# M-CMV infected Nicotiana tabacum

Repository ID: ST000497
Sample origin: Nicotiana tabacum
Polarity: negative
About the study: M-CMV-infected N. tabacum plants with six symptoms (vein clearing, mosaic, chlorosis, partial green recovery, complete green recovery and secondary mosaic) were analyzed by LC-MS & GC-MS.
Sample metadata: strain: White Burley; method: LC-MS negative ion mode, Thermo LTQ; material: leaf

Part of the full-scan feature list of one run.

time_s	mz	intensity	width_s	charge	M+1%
256	195.1	1.6e3	2	-	-
256	456.4	5.7e2	9	-	-
256	173.1	4.4e3	2	1	13
256	601.4	5.4e2	13	-	-
257	254.6	2.4e3	7	-	-
257	409.2	1.5e3	4	1	42
257	449.2	1.3e3	6	-	-
257	312.3	1.3e3	2	-	-
257	821.4	1.2e3	3	1	80
257	507.2	8.0e2	5	-	-
257	378.4	7.6e2	14	-	-
257	346.3	7.3e2	7	-	-
257	579.4	6.5e2	2	-	-
257	689.4	6.0e2	3	-	-
257	618.3	1.7e3	2	-	-
257	419.2	1.2e3	5	-	-
257	426.3	1.2e3	4	-	-
257	422.3	1.2e3	3	-	-
257	620.4	9.0e2	5	-	-
257	98.1	8.4e2	50	-	-
257	524.7	6.3e2	2	-	-
257	495.2	6.2e2	19	-	-
257	424.2	6.1e2	2	-	-
257	723.4	5.7e2	4	-	-
258	399.2	5.2e3	2	1	19
258	337.3	3.6e3	2	1	31
258	375.2	1.2e3	6	-	-
258	843.3	6.6e2	10	-	-
258	420.2	6.0e2	14	-	-
258	587.3	5.4e2	6	-	-
258	641.1	5.4e2	5	-	-
258	598.4	5.3e2	7	-	-
258	291.2	1.9e3	3	-	-
258	541.4	8.6e2	2	1	43
258	381.2	8.3e2	6	-	-
258	452.3	8.0e2	6	-	-
258	523.3	7.8e2	5	-	-
258	292.3	6.5e2	6	-	-
258	623.7	5.7e2	7	-	-
258	408.1	5.5e2	7	-	-
